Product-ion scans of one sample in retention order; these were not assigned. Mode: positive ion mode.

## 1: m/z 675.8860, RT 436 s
<mzs>102.0666 117.0894 124.0798 131.0710 133.0853 144.0766 146.0929 155.0984 166.0897 168.1068 177.1119 188.1022 190.1197 199.1251 210.1167 221.1382 243.1518 254.1429 265.1647 287.1783 309.1907 323.8663</mzs>
<intensities>271 147 375 72 1000 122 416 341 129 156 753 106 118 288 102 424 230 64 270 76 108 59</intensities>

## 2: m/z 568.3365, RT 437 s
<mzs>102.0665 117.0902 124.0800 131.0697 133.0853 134.0889 144.0764 146.0932 155.0986 166.0899 168.1068 177.1123 188.1034 190.1198 199.1251 210.1165 212.1330 221.1385 232.1294 243.1511 265.1646 309.1905</mzs>
<intensities>459 57 537 52 1000 55 125 340 330 130 166 607 94 87 223 75 43 309 49 126 135 61</intensities>

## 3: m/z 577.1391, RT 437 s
<mzs>102.0664 117.0902 124.0799 131.0696 133.0853 134.0886 144.0763 146.0934 155.0985 166.0900 168.1072 177.1122 188.1035 190.1200 199.1251 210.1165 221.1385 232.1292 243.1512 254.1430 265.1651 309.1912</mzs>
<intensities>430 60 485 57 1000 51 143 369 323 174 173 589 127 89 205 86 302 67 134 51 117 61</intensities>

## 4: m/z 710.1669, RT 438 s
<mzs>102.0664 113.0591 117.0907 124.0798 131.0699 133.0852 144.0765 146.0926 155.0987 166.0899 168.1070 175.0963 177.1122 188.1031 190.1198 199.1254 210.1167 221.1380 243.1511 254.1429 265.1654 309.1912</mzs>
<intensities>274 62 99 402 78 1000 109 198 343 122 158 95 622 127 81 239 83 381 224 74 189 94</intensities>

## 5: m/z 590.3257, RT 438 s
<mzs>102.0663 117.0902 124.0799 131.0696 133.0854 134.0891 144.0762 146.0932 155.0986 166.0900 168.1069 177.1121 188.1031 190.1200 199.1254 210.1165 221.1384 232.1292 243.1507 254.1426 265.1642 590.3297</mzs>
<intensities>417 70 525 59 1000 61 199 340 269 221 169 592 169 87 170 119 256 100 93 76 107 50</intensities>

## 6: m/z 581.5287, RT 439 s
<mzs>102.0664 117.0903 124.0798 131.0699 133.0853 134.0884 144.0764 146.0933 155.0985 166.0899 168.1069 177.1122 188.1030 190.1198 199.1252 210.1160 212.1329 221.1383 232.1295 243.1511 265.1649 309.1906</mzs>
<intensities>446 67 545 68 1000 62 117 353 326 123 184 598 109 91 249 85 48 301 80 146 128 67</intensities>

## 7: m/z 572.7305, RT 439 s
<mzs>102.0664 117.0899 124.0800 131.0695 133.0852 134.0886 144.0764 146.0932 155.0984 166.0899 168.1069 177.1120 188.1029 190.1195 199.1249 210.1163 212.1327 221.1384 232.1286 243.1511 265.1643 309.1899</mzs>
<intensities>390 60 537 74 1000 54 100 369 314 97 188 641 93 109 286 67 55 319 52 143 144 48</intensities>

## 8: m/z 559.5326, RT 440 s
<mzs>102.0665 117.0902 124.0800 133.0854 134.0894 144.0761 146.0930 155.0983 166.0906 168.1068 177.1124 178.1160 188.1035 190.1195 199.1253 210.1163 221.1384 243.1522 254.1431 265.1645 298.1685 309.1901</mzs>
<intensities>404 60 489 1000 53 154 344 278 178 192 513 50 94 65 156 140 248 128 66 118 49 54</intensities>

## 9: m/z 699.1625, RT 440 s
<mzs>102.0658 117.0899 124.0801 133.0856 134.0876 144.0757 146.0925 155.0975 166.0884 168.1083 177.1120 188.1021 190.1198 199.1258 210.1159 212.1342 221.1385 232.1293 235.7924 254.1408 265.1663 279.8185</mzs>
<intensities>458 250 552 938 89 155 279 363 204 223 1000 225 206 217 160 119 493 114 102 113 106 143</intensities>

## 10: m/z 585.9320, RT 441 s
<mzs>102.0663 117.0902 124.0798 131.0695 133.0854 134.0888 144.0761 146.0932 155.0985 166.0901 168.1066 175.0960 177.1122 188.1031 190.1196 199.1253 210.1162 221.1382 232.1294 243.1508 265.1641 309.1904</mzs>
<intensities>413 60 506 72 1000 62 96 390 323 125 174 47 602 103 97 237 57 321 55 154 127 54</intensities>

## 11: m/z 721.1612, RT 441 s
<mzs>102.0660 117.0900 124.0800 131.0681 133.0852 144.0756 146.0921 155.0991 166.0910 168.1076 177.1127 188.1028 190.1214 199.1249 210.1172 221.1388 243.1505 254.1437 265.1657 276.1555 309.1708 309.1864</mzs>
<intensities>223 176 399 94 1000 213 323 315 214 127 667 158 82 228 86 528 118 96 193 131 84 91</intensities>

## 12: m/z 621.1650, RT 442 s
<mzs>102.0663 117.0899 124.0799 131.0697 133.0851 144.0762 146.0932 155.0984 166.0900 168.1068 177.1121 188.1029 190.1199 199.1250 210.1161 212.1330 221.1382 232.1295 243.1509 254.1430 265.1647 309.1895</mzs>
<intensities>451 74 499 71 1000 159 336 299 150 194 618 120 101 231 84 63 314 64 125 70 145 61</intensities>

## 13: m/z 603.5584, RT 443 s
<mzs>102.0664 117.0900 124.0797 131.0691 133.0851 134.0887 144.0761 146.0933 155.0986 166.0899 168.1065 177.1120 188.1030 190.1198 199.1251 210.1164 212.1329 221.1388 232.1289 243.1506 254.1432 265.1645</mzs>
<intensities>361 86 495 79 1000 71 141 318 337 128 221 654 127 102 250 98 52 329 83 153 58 126</intensities>

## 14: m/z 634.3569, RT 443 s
<mzs>102.0663 117.0902 124.0798 131.0696 133.0852 134.0886 144.0763 146.0932 155.0984 166.0900 168.1067 177.1122 188.1030 190.1200 199.1253 210.1163 221.1384 232.1294 243.1509 254.1429 265.1649 309.1908</mzs>
<intensities>409 84 520 58 1000 63 156 365 309 177 176 614 160 83 216 121 312 69 136 72 123 66</intensities>

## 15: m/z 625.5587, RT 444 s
<mzs>102.0663 117.0902 124.0799 131.0697 133.0853 134.0891 144.0766 146.0933 155.0985 166.0900 168.1070 177.1123 188.1027 190.1201 199.1251 210.1159 221.1381 232.1292 243.1511 254.1418 265.1645 309.1902</mzs>
<intensities>392 85 488 68 1000 63 125 355 304 131 208 595 118 102 241 79 327 74 151 63 140 62</intensities>

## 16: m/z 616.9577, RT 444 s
<mzs>102.0663 117.0901 124.0797 131.0697 133.0853 134.0882 144.0760 146.0928 155.0984 166.0896 168.1064 177.1120 188.1030 190.1201 199.1248 210.1163 221.1384 232.1295 243.1507 254.1420 265.1641 309.1906</mzs>
<intensities>418 78 526 88 1000 67 130 359 298 146 207 680 130 112 245 97 355 86 124 89 146 69</intensities>

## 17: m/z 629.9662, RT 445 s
<mzs>102.0664 117.0904 124.0800 133.0852 134.0879 144.0768 146.0933 155.0989 166.0900 168.1070 175.0962 177.1121 188.1025 190.1198 199.1256 210.1162 212.1331 221.1385 232.1286 243.1512 265.1642 309.1906</mzs>
<intensities>394 87 473 1000 86 115 423 292 150 194 55 636 130 133 226 93 59 374 72 143 156 82</intensities>

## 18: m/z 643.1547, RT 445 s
<mzs>102.0664 117.0904 124.0798 131.0696 133.0852 144.0763 146.0932 155.0985 166.0898 168.1062 175.0954 177.1118 188.1028 190.1202 199.1252 210.1166 221.1383 232.1292 243.1512 254.1422 265.1644 309.1899</mzs>
<intensities>420 95 507 69 1000 135 353 305 144 178 48 608 130 85 222 98 290 61 137 53 141 60</intensities>

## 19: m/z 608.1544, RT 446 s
<mzs>102.0663 117.0905 124.0799 131.0694 133.0853 144.0762 146.0929 155.0986 166.0896 168.1067 175.0962 177.1120 178.1157 188.1032 190.1197 199.1251 210.1168 221.1386 232.1293 243.1511 254.1429 265.1644</mzs>
<intensities>417 101 497 74 1000 139 351 245 121 151 54 662 54 153 93 266 90 263 83 129 62 130</intensities>

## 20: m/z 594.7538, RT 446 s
<mzs>102.0664 117.0902 124.0796 131.0697 133.0856 144.0764 146.0933 155.0986 166.0900 168.1068 177.1123 188.1030 190.1206 199.1254 210.1153 221.1383 232.1297 243.1518 265.1641 309.1911 591.3307 591.4935</mzs>
<intensities>492 123 570 101 1000 126 476 300 247 241 646 198 96 270 181 316 80 154 98 85 98 73</intensities>

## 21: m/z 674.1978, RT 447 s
<mzs>102.0664 117.0902 124.0800 131.0695 133.0853 134.0885 144.0761 146.0930 155.0987 166.0904 168.1070 177.1122 188.1032 190.1199 199.1255 210.1161 221.1379 232.1294 243.1510 254.1422 265.1646 309.1909</mzs>
<intensities>383 94 437 64 1000 77 205 372 289 210 172 637 150 115 198 103 326 139 133 76 139 69</intensities>

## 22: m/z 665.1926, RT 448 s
<mzs>102.0662 117.0900 124.0800 133.0853 134.0885 144.0764 146.0935 155.0985 166.0896 168.1070 177.1120 188.1027 190.1203 199.1251 210.1162 212.1328 221.1384 232.1298 243.1517 254.1426 265.1645 309.1903</mzs>
<intensities>357 83 490 1000 53 129 315 245 148 169 550 138 98 238 101 54 267 108 167 77 153 70</intensities>

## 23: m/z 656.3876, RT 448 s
<mzs>102.0664 117.0902 124.0798 131.0702 133.0854 144.0763 146.0928 155.0990 166.0894 168.1069 175.0977 177.1120 188.1036 190.1193 199.1242 210.1155 221.1381 232.1294 243.1504 254.1420 265.1647 309.1911</mzs>
<intensities>455 133 456 66 1000 142 313 305 136 258 75 610 202 176 229 123 349 139 166 92 181 74</intensities>

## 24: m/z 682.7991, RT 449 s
<mzs>102.0663 117.0899 124.0797 131.0697 133.0853 134.0886 144.0767 146.0929 155.0987 166.0900 168.1067 177.1121 188.1026 190.1202 199.1255 210.1163 221.1384 232.1293 243.1506 254.1429 265.1649 309.1890</mzs>
<intensities>364 96 449 75 1000 71 154 362 285 198 159 625 132 118 219 128 324 94 184 60 168 87</intensities>

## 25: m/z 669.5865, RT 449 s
<mzs>102.0666 117.0900 124.0797 131.0704 133.0855 134.0893 144.0760 146.0933 155.0985 166.0901 168.1066 177.1119 188.1033 190.1197 199.1248 210.1168 221.1386 232.1297 243.1512 254.1435 265.1640 309.1915</mzs>
<intensities>345 97 451 59 1000 62 183 280 298 164 147 576 140 113 196 136 288 105 147 80 115 55</intensities>

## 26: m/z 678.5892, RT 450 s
<mzs>102.0662 117.0896 124.0798 133.0852 144.0764 146.0932 155.0981 166.0898 168.1068 177.1119 188.1027 190.1194 199.1252 210.1161 212.1334 221.1378 232.1291 243.1510 254.1418 265.1649 279.8194 309.1889</mzs>
<intensities>380 112 432 1000 140 281 302 145 182 575 137 107 214 75 65 323 81 158 89 150 69 62</intensities>

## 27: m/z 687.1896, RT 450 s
<mzs>102.0664 117.0899 124.0796 133.0853 144.0762 146.0931 155.0989 166.0898 168.1072 175.0963 177.1118 188.1030 190.1190 199.1256 210.1157 212.1320 221.1383 232.1295 243.1501 254.1426 265.1645 309.1907</mzs>
<intensities>296 101 404 1000 127 281 278 177 161 71 549 151 92 198 75 76 310 83 175 55 119 70</intensities>

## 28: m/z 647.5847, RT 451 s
<mzs>102.0665 117.0902 124.0797 131.0686 133.0851 144.0764 146.0930 155.0986 166.0898 168.1061 175.0966 177.1119 188.1030 190.1205 199.1243 210.1163 221.1389 232.1287 243.1509 254.1427 265.1648 309.1906</mzs>
<intensities>323 132 538 71 1000 225 404 336 214 176 99 622 159 97 186 125 329 122 175 99 192 89</intensities>

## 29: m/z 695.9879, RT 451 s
<mzs>102.0664 117.0906 124.0800 133.0852 144.0758 146.0934 155.0990 166.0899 168.1069 177.1116 188.1032 190.1194 199.1256 210.1161 221.1191 221.1384 232.1286 235.7935 243.1500 254.1423 265.1648 309.1909</mzs>
<intensities>377 149 423 1000 195 366 252 227 184 635 128 101 211 166 70 351 94 67 137 88 130 67</intensities>

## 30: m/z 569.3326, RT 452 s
<mzs>102.0662 117.0908 124.0798 131.0693 133.0853 134.0881 144.0764 146.0929 155.0988 166.0891 168.1067 177.1117 178.1153 188.1024 190.1196 199.1248 210.1170 221.1386 232.1293 243.1509 265.1642 309.1889</mzs>
<intensities>517 76 619 67 1000 61 131 406 295 83 192 564 49 115 58 203 70 233 94 75 118 48</intensities>

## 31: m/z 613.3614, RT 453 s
<mzs>102.0663 117.0901 124.0799 131.0694 133.0853 144.0765 146.0933 155.0986 166.0901 168.1070 175.0965 177.1122 188.1032 190.1196 199.1252 210.1159 221.1382 232.1293 243.1514 254.1424 265.1648 309.1907</mzs>
<intensities>460 81 573 73 1000 138 414 300 173 184 56 617 118 90 237 91 285 106 122 63 134 69</intensities>

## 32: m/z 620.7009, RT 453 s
<mzs>102.0664 117.0898 124.0797 133.0852 134.0888 144.0760 146.0931 155.0985 166.0898 168.1068 177.1119 188.1031 190.1196 199.1250 210.1162 212.1325 221.1383 232.1290 243.1512 254.1420 265.1638 309.1908</mzs>
<intensities>417 123 602 1000 57 150 403 278 166 210 619 136 116 222 84 55 290 66 155 69 121 57</intensities>

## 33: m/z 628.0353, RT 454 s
<mzs>102.0665 117.0901 124.0799 131.0699 133.0853 134.0888 144.0765 146.0931 155.0985 166.0899 168.1067 177.1122 188.1031 190.1197 199.1250 210.1158 221.1380 232.1294 243.1510 254.1424 265.1640 309.1896</mzs>
<intensities>405 94 569 58 1000 58 147 350 287 177 176 545 145 118 168 92 276 98 122 85 125 75</intensities>

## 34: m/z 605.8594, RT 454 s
<mzs>102.0664 117.0901 124.0798 131.0702 133.0852 134.0890 144.0766 146.0933 155.0985 166.0898 168.1072 177.1123 188.1026 190.1194 199.1253 210.1154 221.1385 232.1292 243.1506 254.1428 265.1651 309.1899</mzs>
<intensities>406 68 506 71 1000 56 170 415 290 172 187 552 139 106 197 81 273 80 121 59 112 59</intensities>

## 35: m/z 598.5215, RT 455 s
<mzs>102.0664 117.0902 124.0798 131.0697 133.0854 134.0888 144.0762 146.0933 155.0985 166.0900 168.1068 177.1118 178.1155 188.1037 190.1196 199.1252 210.1152 212.1328 221.1383 232.1294 243.1509 265.1640</mzs>
<intensities>516 75 602 69 1000 60 179 436 288 149 199 634 57 112 101 179 105 73 309 78 117 116</intensities>

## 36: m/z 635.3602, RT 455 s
<mzs>102.0664 117.0901 124.0797 131.0695 133.0853 144.0761 146.0931 155.0983 166.0900 168.1066 175.0960 177.1122 188.1032 190.1195 199.1254 210.1157 212.1328 221.1384 232.1296 243.1513 254.1422 265.1642</mzs>
<intensities>500 116 596 79 1000 175 397 296 157 197 67 667 131 133 202 143 62 329 89 142 75 140</intensities>

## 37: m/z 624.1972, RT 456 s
<mzs>102.0662 117.0898 124.0798 131.0695 133.0852 134.0884 144.0760 146.0929 155.0983 166.0898 168.1066 177.1123 188.1031 190.1199 199.1249 210.1169 221.1385 232.1299 243.1512 254.1435 265.1645 309.1906</mzs>
<intensities>421 76 548 52 1000 47 149 391 241 155 201 615 112 95 218 91 261 65 99 59 130 54</intensities>

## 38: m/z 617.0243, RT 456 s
<mzs>102.0665 117.0906 124.0800 131.0693 133.0851 134.0888 144.0762 146.0932 155.0980 166.0897 168.1066 177.1119 188.1030 190.1199 199.1253 210.1161 212.1331 221.1378 232.1290 243.1505 254.1422 265.1645</mzs>
<intensities>447 80 554 86 1000 63 144 378 316 152 246 613 111 96 207 69 69 273 61 119 60 136</intensities>

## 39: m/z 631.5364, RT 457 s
<mzs>102.0664 117.0901 124.0800 131.0701 133.0851 134.0891 144.0765 146.0933 155.0986 166.0899 168.1062 177.1122 188.1034 190.1195 199.1250 210.1154 212.1329 221.1386 232.1296 243.1505 265.1639 309.1909</mzs>
<intensities>413 105 567 55 1000 45 169 357 274 147 224 575 127 84 210 88 64 271 101 97 124 53</intensities>

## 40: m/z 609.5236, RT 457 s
<mzs>102.0665 111.0717 117.0898 124.0801 133.0852 134.0878 144.0764 146.0930 155.0984 166.0897 168.1068 177.1120 188.1029 190.1192 199.1250 210.1152 221.1383 232.1287 243.1511 254.1417 265.1641 309.1909</mzs>
<intensities>432 75 88 535 1000 64 170 396 256 208 225 597 142 108 172 88 290 102 82 78 133 74</intensities>

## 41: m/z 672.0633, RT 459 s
<mzs>102.0663 117.0900 124.0798 131.0695 133.0853 134.0880 144.0768 146.0929 155.0982 166.0895 168.1068 177.1121 188.1030 190.1192 199.1251 210.1158 221.1378 232.1292 243.1506 254.1424 265.1636 309.1919</mzs>
<intensities>421 126 515 78 1000 77 139 289 268 161 175 608 124 124 222 103 295 84 161 70 142 84</intensities>

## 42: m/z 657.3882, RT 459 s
<mzs>102.0663 117.0899 124.0797 131.0696 133.0851 144.0762 146.0931 155.0982 166.0906 168.1067 175.0963 177.1121 188.1030 190.1198 199.1251 210.1167 221.1376 232.1290 243.1522 254.1431 265.1639 276.1561</mzs>
<intensities>384 119 530 77 1000 163 351 277 217 208 76 646 190 115 191 145 307 86 107 80 107 70</intensities>

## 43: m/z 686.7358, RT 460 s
<mzs>102.0663 113.0597 115.0738 117.0905 124.0798 131.0696 133.0853 134.0890 144.0768 146.0928 155.0984 166.0898 168.1062 177.1116 188.1033 190.1184 199.1248 210.1165 221.1175 221.1384 232.1293 254.1436</mzs>
<intensities>694 38 39 124 606 51 1000 83 229 285 132 197 144 428 115 49 49 61 42 111 86 49</intensities>

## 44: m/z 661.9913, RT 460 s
<mzs>102.0663 115.0746 117.0902 124.0800 131.0689 133.0854 134.0895 144.0763 146.0939 149.0842 151.0839 155.0986 166.0899 168.1068 177.1118 178.1149 188.1022 190.1194 193.1115 199.1237 210.1152 221.1383</mzs>
<intensities>654 48 96 623 93 1000 80 200 240 44 45 169 145 142 442 43 140 90 47 61 70 92</intensities>

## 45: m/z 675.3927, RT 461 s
<mzs>102.0664 113.0594 117.0900 124.0799 131.0684 133.0851 134.0887 144.0764 146.0935 151.0833 155.0981 166.0902 168.1065 175.0968 177.1119 188.1026 190.1206 199.1230 210.1170 221.1384 232.1296 235.7934</mzs>
<intensities>472 41 71 487 63 1000 64 212 336 43 180 191 112 44 355 78 62 56 76 117 68 44</intensities>

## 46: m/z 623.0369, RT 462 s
<mzs>102.0664 111.0719 113.0587 115.0751 117.0899 124.0798 131.0700 133.0854 134.0888 144.0763 146.0931 155.0986 166.0899 168.1065 177.1122 178.1156 188.1033 190.1209 210.1156 221.1377 232.1285 254.1417</mzs>
<intensities>751 46 44 40 121 658 68 1000 69 205 291 149 123 93 358 36 90 40 59 89 42 41</intensities>

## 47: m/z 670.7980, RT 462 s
<mzs>102.0664 111.0712 115.0744 117.0903 122.0632 124.0797 131.0677 133.0856 134.0886 144.0763 146.0932 155.0981 166.0898 168.1062 173.0970 177.1115 188.1022 193.1107 199.1239 210.1166 212.1325 221.1381</mzs>
<intensities>829 61 81 96 52 787 61 1000 106 260 381 179 204 113 55 504 141 63 67 104 63 126</intensities>

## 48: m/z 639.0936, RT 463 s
<mzs>102.0664 111.0713 113.0583 115.0747 117.0901 124.0798 131.0695 133.0853 134.0893 144.0761 146.0935 155.0980 166.0900 168.1066 177.1120 188.1026 190.1205 193.1106 199.1248 210.1162 221.1381 232.1297</mzs>
<intensities>656 44 58 39 149 586 58 1000 55 232 242 141 196 142 398 120 40 42 83 74 107 57</intensities>

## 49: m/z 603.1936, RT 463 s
<mzs>102.0664 117.0902 124.0798 131.0694 133.0852 144.0763 146.0932 155.0985 166.0899 168.1069 175.0954 177.1121 188.1028 190.1197 199.1249 210.1161 221.1383 232.1296 243.1521 254.1420 265.1647 309.1904</mzs>
<intensities>508 97 560 65 1000 149 422 252 175 206 60 600 141 100 204 101 250 90 106 57 128 60</intensities>

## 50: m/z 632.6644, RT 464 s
<mzs>102.0663 111.0720 113.0588 115.0756 117.0904 124.0798 131.0694 133.0851 134.0883 144.0764 146.0931 155.0979 166.0900 168.1070 175.0962 177.1123 188.1029 190.1196 199.1247 210.1162 221.1382 232.1286</mzs>
<intensities>565 34 57 31 97 572 53 1000 64 217 303 148 150 91 32 355 84 42 60 52 68 38</intensities>

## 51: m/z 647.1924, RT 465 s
<mzs>102.0662 111.0717 115.0748 117.0902 124.0798 131.0689 133.0853 134.0885 144.0765 146.0932 155.0980 166.0899 168.1070 175.0957 177.1119 188.1036 190.1198 199.1245 210.1170 221.1381 232.1280 254.1416</mzs>
<intensities>658 48 42 128 660 58 1000 67 183 334 163 159 121 33 399 112 58 67 72 92 68 48</intensities>

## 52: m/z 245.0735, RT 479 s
<mzs>98.0587 98.9730 102.9682 120.0783 121.0819 124.9988 126.0437 130.0647 135.9256 141.9996 147.9578 153.8910 154.0722 154.0929 161.0402 163.1238 170.9640 173.9031 175.0318 188.9257 213.1175 220.9790</mzs>
<intensities>474 162 179 1000 214 168 185 208 156 711 168 156 601 168 231 220 162 208 202 254 173 162</intensities>

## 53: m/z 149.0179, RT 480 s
<mzs>99.9990 101.9313 103.0524 104.0482 107.8957 108.9641 111.0419 115.9852 116.9101 116.9684 117.0561 118.0679 119.0735 121.0287 122.0401 130.0616 130.9660 134.0951 134.9174 135.1028 143.9799 147.0887</mzs>
<intensities>99 123 599 99 109 137 217 260 71 90 71 118 66 1000 99 118 76 175 208 335 94 85</intensities>

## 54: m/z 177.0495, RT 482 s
<mzs>100.0748 101.0021 102.0323 103.0526 107.0841 107.9980 115.0537 115.9658 117.0689 121.0025 121.0284 121.0868 122.0318 122.0613 128.0607 137.1065 147.0848 149.0229 149.1493 150.0259 150.0910 152.0635</mzs>
<intensities>14 106 14 23 13 30 15 11 22 14 564 20 25 13 17 13 12 1000 21 66 15 12</intensities>

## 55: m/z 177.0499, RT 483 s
<mzs>96.0452 101.0024 102.9979 103.0543 105.0304 106.9989 111.0426 115.0539 116.9688 120.0225 120.0797 121.0279 128.0591 129.9905 135.1003 137.1117 146.1023 148.9705 149.0233 150.0262 150.9523 154.0245</mzs>
<intensities>26 179 32 58 33 72 31 35 31 28 96 685 76 33 28 29 31 26 1000 127 32 38</intensities>

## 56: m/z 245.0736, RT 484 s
<mzs>97.0085 98.0008 98.0587 103.0528 120.0801 121.0053 121.0749 123.0103 125.0715 129.0659 130.0094 137.0728 143.0261 149.0227 152.9668 153.8936 154.0719 163.9904 168.9218 170.9175 186.9235 217.1631</mzs>
<intensities>143 158 374 241 1000 138 138 138 236 202 158 143 158 182 148 547 621 148 266 192 158 158</intensities>

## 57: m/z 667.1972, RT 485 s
<mzs>99.0788 102.0665 113.0584 115.0751 117.0898 124.0797 131.0695 133.0854 134.0885 144.0765 146.0931 149.0846 155.0989 166.0903 168.1065 177.1119 188.1037 190.1209 193.1119 210.1158 221.1380 232.1292</mzs>
<intensities>67 575 44 45 144 551 53 1000 52 216 269 38 100 150 92 373 125 58 37 77 95 60</intensities>

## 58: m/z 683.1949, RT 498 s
<mzs>99.0792 102.0663 113.0585 115.0747 117.0902 124.0798 131.0695 133.0853 134.0889 144.0761 146.0930 155.0989 166.0898 168.1069 177.1119 178.1110 188.1027 190.1201 199.1245 210.1165 221.1390 232.1285</mzs>
<intensities>141 621 88 65 157 513 78 1000 92 272 272 140 212 142 408 57 96 57 73 99 117 86</intensities>

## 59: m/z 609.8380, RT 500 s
<mzs>99.0790 102.0664 111.0718 113.0590 117.0903 124.0799 131.0694 133.0852 134.0881 144.0766 146.0936 155.0983 166.0894 168.1066 175.0953 177.1123 188.1032 190.1197 199.1252 210.1164 221.1386 232.1284</mzs>
<intensities>83 646 46 53 124 567 67 1000 63 250 368 117 176 120 41 421 108 49 42 59 83 46</intensities>

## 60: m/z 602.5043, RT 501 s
<mzs>99.0795 102.0664 111.0723 113.0587 115.0745 117.0899 124.0799 131.0691 133.0852 134.0888 144.0763 146.0930 155.0982 166.0898 168.1063 175.0958 177.1120 188.1031 190.1198 199.1259 210.1154 221.1382</mzs>
<intensities>67 720 56 45 55 108 696 66 1000 63 195 297 161 149 85 39 347 82 43 40 75 68</intensities>

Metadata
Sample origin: Photorhabdus or Xenorhabdus
Acquired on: impact
Preparation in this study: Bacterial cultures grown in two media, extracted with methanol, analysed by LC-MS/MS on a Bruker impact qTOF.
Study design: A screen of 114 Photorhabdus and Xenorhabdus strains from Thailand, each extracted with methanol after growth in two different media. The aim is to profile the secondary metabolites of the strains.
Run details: extract: methanol; material: bacterial culture extract; method: Bruker impact qTOF LC-MS/MS
Data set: PhotoXeno Thai screen
